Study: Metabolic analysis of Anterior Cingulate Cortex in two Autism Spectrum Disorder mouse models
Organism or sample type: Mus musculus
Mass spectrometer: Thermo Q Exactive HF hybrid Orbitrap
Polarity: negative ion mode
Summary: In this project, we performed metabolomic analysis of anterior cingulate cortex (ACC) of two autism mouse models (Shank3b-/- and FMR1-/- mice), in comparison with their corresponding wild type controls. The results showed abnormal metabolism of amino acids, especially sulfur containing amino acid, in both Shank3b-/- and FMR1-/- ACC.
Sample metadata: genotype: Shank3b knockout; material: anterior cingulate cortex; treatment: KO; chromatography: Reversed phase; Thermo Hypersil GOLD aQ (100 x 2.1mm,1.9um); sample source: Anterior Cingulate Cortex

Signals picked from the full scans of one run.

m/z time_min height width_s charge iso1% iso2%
132.924 12.28 3.4e6 7 - - -
158.940 12.29 5.2e6 15 - - -
217.035 12.29 3.4e6 15 - - -
113.927 12.29 1.8e6 128 - - -
473.219 12.69 2.8e7 5 1 28 5
204.943 12.69 2.1e6 115 - - -
100.934 12.69 2.1e6 9 - - -
216.854 12.69 7.6e6 110 - - -
217.854 12.69 1.6e6 108 - - -
171.140 12.74 9.6e6 3 1 10 -
179.108 12.74 2.9e6 8 1 11 -
316.780 12.75 1.4e6 80 - - -
130.945 12.79 2.9e6 10 - - -
279.197 12.81 1.1e7 3 1 17 2
235.171 12.81 4.5e6 5 1 16 1
257.176 12.83 2.3e6 4 1 14 -
100.934 12.85 2.0e6 38 - - -
313.239 12.88 6.5e6 4 1 20 2
160.936 12.89 9.4e6 19 - - -
335.224 12.89 1.6e6 5 1 26 -
277.145 12.98 1.3e6 4 1 14 -
269.213 13.00 4.9e6 4 1 17 2
282.208 13.00 2.4e6 16 - - -
263.035 13.02 2.1e6 201 - - -
315.255 13.03 2.6e6 3 1 20 2
160.936 13.10 8.5e6 16 - - -
271.229 13.19 2.4e6 5 1 19 -
269.213 13.21 1.8e6 4 1 18 -
315.255 13.22 3.9e6 3 1 19 2
261.042 13.23 1.9e6 191 - - -
220.027 13.23 1.5e6 213 1 3 -
185.155 13.24 5.3e6 4 1 11 -
293.213 13.25 1.5e6 4 1 20 -
233.155 13.26 3.7e6 4 1 15 -
269.213 13.31 2.6e6 4 1 17 -
241.182 13.32 1.5e6 4 1 14 -
317.213 13.34 2.7e6 3 1 22 -
341.213 13.35 1.5e6 3 1 24 -
295.229 13.37 8.2e6 4 1 19 2
160.936 13.39 8.3e6 28 - - -
262.039 13.39 3.3e6 205 - - -
306.046 13.39 1.6e6 118 - - -
243.197 13.41 1.6e6 4 1 18 -
269.213 13.46 2.9e6 4 1 18 -
343.229 13.54 3.4e6 10 1 25 3
283.229 13.57 1.6e6 4 1 18 -
319.228 13.58 4.9e7 5 1 23 2
250.145 13.58 1.1e7 4 1 14 1
271.228 13.60 1.9e6 4 1 17 -
356.281 13.61 3.4e6 7 - - -
295.229 13.62 7.8e6 5 1 17 -
269.213 13.62 4.9e6 4 1 16 -
249.186 13.64 2.2e6 6 1 18 -
265.149 13.64 6.5e7 4 1 12 4
365.074 13.64 7.4e6 3 1 18 5
199.171 13.66 1.1e8 4 1 12 -
297.154 13.67 1.5e7 5 1 16 4
243.197 13.67 2.7e6 4 1 17 -
397.079 13.67 1.7e6 5 1 25 6
297.244 13.70 1.6e7 6 1 19 2
271.228 13.74 2.7e6 5 1 17 -
269.213 13.80 9.1e6 4 1 17 -
160.936 13.83 7.5e6 21 - - -
317.213 13.85 2.2e6 5 1 24 -
319.229 13.87 2.9e6 5 1 20 -
225.187 13.89 6.1e6 8 1 15 -
309.175 13.90 3.8e7 4 1 15 2
205.160 13.90 1.7e7 5 1 12 1
271.228 13.90 6.2e6 4 1 17 -
409.100 13.90 2.9e6 4 1 23 -
249.186 13.90 2.4e6 4 1 17 -
299.260 13.93 5.1e6 4 1 18 -
243.197 13.93 1.3e6 4 1 14 -
311.169 13.97 8.4e7 5 1 19 4
411.095 13.97 9.7e6 5 1 27 6
297.244 14.00 1.4e7 5 1 18 2
213.187 14.01 1.2e7 4 1 13 -
275.169 14.01 1.6e6 5 1 16 8
353.201 14.03 3.5e7 4 1 16 3
269.213 14.03 1.6e7 5 1 17 2
453.127 14.03 2.2e6 4 1 32 -
275.202 14.04 2.6e6 6 1 18 -
295.229 14.06 5.9e6 6 1 19 -
397.227 14.09 2.0e7 5 1 20 3
497.154 14.09 1.5e6 7 - - -
271.229 14.11 8.8e6 5 1 16 -
441.254 14.14 1.1e7 5 1 23 4
251.202 14.15 3.3e6 6 1 19 -
485.280 14.17 6.1e6 5 1 25 -
385.308 14.18 4.9e6 6 1 21 -
529.306 14.18 3.6e6 4 1 25 -
573.333 14.20 2.0e6 5 1 29 -
223.029 14.21 1.8e6 5 - - -
299.202 14.21 1.6e6 5 1 19 -
160.936 14.23 6.4e6 18 - - -
325.185 14.24 1.3e8 6 1 21 4
425.111 14.24 1.6e7 6 1 28 5
295.228 14.24 1.3e7 5 1 20 2
239.202 14.24 6.6e6 6 1 17 -
840.579 14.24 4.1e6 42 1 53 16
293.180 14.26 4.4e7 5 1 14 4
393.105 14.26 4.2e6 5 1 23 -
434.238 14.28 3.8e6 4 1 29 -
341.180 14.28 2.0e6 5 1 21 -
643.291 14.28 1.6e6 5 1 36 -
271.228 14.29 1.8e7 5 1 16 -
297.244 14.29 9.2e6 5 1 19 -
568.269 14.31 1.2e8 6 1 31 6
410.238 14.31 5.7e7 4 1 24 4
619.290 14.31 3.6e7 5 1 31 8
510.163 14.31 7.1e6 4 1 31 8
685.209 14.31 5.2e6 6 1 46 15
684.211 14.31 2.7e6 6 - - -
590.252 14.31 2.6e6 6 1 25 -
227.202 14.32 2.3e8 4 1 16 1
555.274 14.32 1.8e7 5 1 32 7
325.218 14.32 1.0e7 4 1 24 3
549.402 14.32 3.8e6 4 1 40 8
386.238 14.32 2.1e6 5 1 23 -
345.211 14.32 1.4e6 5 - - -
301.218 14.34 3.6e7 4 1 21 2
411.324 14.34 3.2e6 6 1 24 -
544.269 14.34 2.9e6 6 1 27 -
219.176 14.35 1.3e7 7 1 15 -
531.274 14.35 6.9e6 5 1 29 -
277.218 14.37 3.9e7 6 1 17 2
360.255 14.37 2.2e6 5 1 25 -
343.141 14.40 2.1e6 34 - - -
552.332 14.42 4.5e6 7 1 29 6
265.218 14.42 1.6e6 6 1 23 -
524.279 14.45 1.2e8 6 1 30 6
459.192 14.45 3.3e6 13 1 31 11
1049.567 14.45 2.3e6 4 1 60 16
388.287 14.45 1.9e6 4 1 30 -
297.244 14.46 2.2e7 5 1 21 2
399.170 14.46 7.6e6 13 1 24 9
1025.566 14.46 1.4e6 4 1 48 -
253.218 14.48 4.6e8 6 1 18 1
500.279 14.48 4.9e7 6 1 29 5
337.206 14.48 2.4e7 5 1 17 -
439.126 14.48 1.2e7 5 1 32 8
575.418 14.48 9.7e6 6 1 44 13
437.131 14.48 2.0e6 5 1 32 -
299.260 14.48 2.0e6 5 1 17 -
589.434 14.48 1.7e6 4 1 46 -
335.221 14.48 1.7e6 5 - - -
359.242 14.48 1.7e6 5 - - -
820.552 14.48 1.4e6 4 - - -
339.200 14.49 1.3e8 5 1 21 4
626.348 14.49 2.1e7 5 1 32 7
307.229 14.49 7.1e6 4 1 23 -
342.266 14.49 1.6e6 5 - - -
571.290 14.51 1.9e7 4 1 28 6
362.238 14.51 4.6e6 5 1 18 -
301.218 14.51 2.3e6 4 1 28 -
355.195 14.51 1.7e6 4 - - -
597.306 14.51 1.4e6 4 - - -
602.348 14.52 2.1e7 4 1 33 8
327.130 14.53 1.8e7 5 1 25 -
433.258 14.53 1.2e7 6 1 27 -
327.331 14.53 3.9e6 4 - - -
894.568 14.53 3.5e6 4 1 56 19
327.275 14.53 2.6e6 3 - - -
271.229 14.53 1.9e6 11 1 24 -
870.568 14.55 9.1e6 5 1 54 18
432.262 14.55 7.1e6 6 - - -
409.237 14.55 5.9e6 5 1 25 -
693.442 14.55 5.1e6 4 1 45 -
229.197 14.55 2.2e6 5 - - -
504.195 14.55 2.0e6 6 - - -
503.196 14.55 2.0e6 6 - - -
875.645 14.55 1.8e6 5 1 86 -
707.458 14.55 1.6e6 5 - - -
692.444 14.55 1.4e6 4 - - -
327.233 14.56 3.1e9 4 1 24 3
649.434 14.56 7.0e7 4 1 47 17
655.475 14.56 4.3e7 3 1 52 11
283.244 14.56 3.2e7 5 1 23 2
427.159 14.56 1.3e7 4 1 28 -
663.450 14.56 8.7e6 5 1 46 17
677.457 14.56 8.1e6 3 1 48 -
483.274 14.56 5.9e6 5 1 24 -
834.532 14.56 5.3e6 28 1 54 -
302.294 14.56 3.5e6 5 - - -
329.310 14.56 3.2e6 3 - - -
325.175 14.56 2.9e6 3 - - -
1040.636 14.56 1.9e6 3 1 82 -
347.260 14.56 1.5e6 3 - - -
381.232 14.56 1.4e7 4 1 18 -
329.033 14.56 3.6e6 4 - - -
325.447 14.56 3.4e6 4 - - -
329.300 14.56 2.2e6 6 - - -
325.185 14.56 2.1e6 6 - - -
461.251 14.56 1.5e6 4 - - -
281.228 14.56 1.4e6 3 - - -
631.475 14.58 2.1e7 4 1 43 11
509.290 14.58 4.3e6 5 1 28 -
570.285 14.58 1.9e6 4 - - -
578.347 14.58 1.6e6 5 - - -
241.218 14.59 3.1e7 4 1 15 -
